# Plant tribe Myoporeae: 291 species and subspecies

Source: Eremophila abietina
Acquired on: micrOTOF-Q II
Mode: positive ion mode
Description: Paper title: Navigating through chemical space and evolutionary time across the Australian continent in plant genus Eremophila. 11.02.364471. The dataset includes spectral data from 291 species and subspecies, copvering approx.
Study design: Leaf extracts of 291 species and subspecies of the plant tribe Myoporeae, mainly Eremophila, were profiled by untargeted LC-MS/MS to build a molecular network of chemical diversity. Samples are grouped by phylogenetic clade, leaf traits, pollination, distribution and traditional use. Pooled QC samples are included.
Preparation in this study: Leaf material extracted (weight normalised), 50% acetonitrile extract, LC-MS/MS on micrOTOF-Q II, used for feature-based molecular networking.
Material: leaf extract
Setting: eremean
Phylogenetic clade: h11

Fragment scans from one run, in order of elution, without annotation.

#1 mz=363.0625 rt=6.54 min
153.0161,3; 274.0472,14; 275.0458,3; 302.0419,46; 303.0476,7; 319.0495,3; 330.0369,56; 331.0395,12; 347.0385,4; 348.0486,100; 349.0526,15; 350.0508,3

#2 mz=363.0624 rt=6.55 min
153.0167,2; 274.0471,13; 302.0407,45; 303.0457,7; 319.0440,2; 330.0356,50; 331.0399,11; 332.0482,2; 347.0418,5; 348.0470,100; 349.0487,16; 350.0498,3

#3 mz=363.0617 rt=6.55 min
274.0486,13; 275.0496,2; 302.0418,47; 303.0452,7; 318.0282,2; 330.0371,53; 331.0392,12; 332.0407,2; 347.0398,6; 348.0467,100; 349.0501,14; 350.0522,3

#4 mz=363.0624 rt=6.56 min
153.0179,3; 274.0464,12; 275.0520,2; 302.0415,49; 303.0460,9; 330.0378,50; 331.0395,13; 332.0429,2; 347.0435,4; 348.0477,100; 349.0508,16; 350.0568,3

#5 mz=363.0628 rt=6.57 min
274.0467,14; 275.0489,2; 302.0417,50; 303.0457,9; 330.0365,55; 331.0400,11; 332.0392,2; 347.0369,5; 348.0471,100; 349.0490,15; 350.0521,3

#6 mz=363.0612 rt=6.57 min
153.0193,2; 274.0483,12; 275.0558,2; 302.0425,42; 303.0428,8; 318.0382,2; 319.0402,2; 330.0370,51; 331.0389,11; 332.0418,3; 347.0419,5; 348.0469,100; 349.0507,16; 350.0504,2

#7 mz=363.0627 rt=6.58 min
274.0457,13; 302.0417,49; 303.0458,7; 313.0356,2; 330.0365,49; 331.0408,14; 347.0420,5; 348.0472,100; 349.0494,16; 350.0490,3

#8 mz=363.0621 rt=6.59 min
153.0180,2; 274.0468,13; 275.0466,3; 302.0415,47; 303.0463,6; 319.0443,3; 330.0368,57; 331.0413,10; 347.0410,6; 348.0475,100; 349.0513,16; 350.0562,3

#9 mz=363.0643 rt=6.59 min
153.0154,3; 183.0281,2; 274.0459,14; 275.0459,3; 302.0425,45; 303.0444,9; 330.0369,55; 331.0372,12; 332.0379,3; 347.0432,4; 348.0470,100; 349.0491,17; 350.0554,2

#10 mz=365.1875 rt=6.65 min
121.1070,4; 241.1612,4; 274.0458,10; 274.1232,3; 275.0469,7; 302.0461,22; 303.0482,13; 330.0396,23; 331.0367,19; 332.0263,6; 348.0487,41; 349.0509,23; 350.0444,4; 363.0713,100

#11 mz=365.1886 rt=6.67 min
95.0860,4; 131.0878,4; 274.0438,5; 302.0426,17; 303.0488,9; 304.0502,4; 311.1604,5; 330.0326,30; 331.0418,17; 347.0369,4; 348.0485,25; 349.0523,18; 350.0493,4; 363.0723,100

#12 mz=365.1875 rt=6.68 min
139.9365,6; 145.1020,8; 177.0862,7; 229.1177,8; 241.1253,6; 274.0518,13; 302.0439,35; 303.0447,28; 330.0381,21; 331.0398,28; 347.0392,6; 348.0456,46; 349.0501,37; 363.0698,100
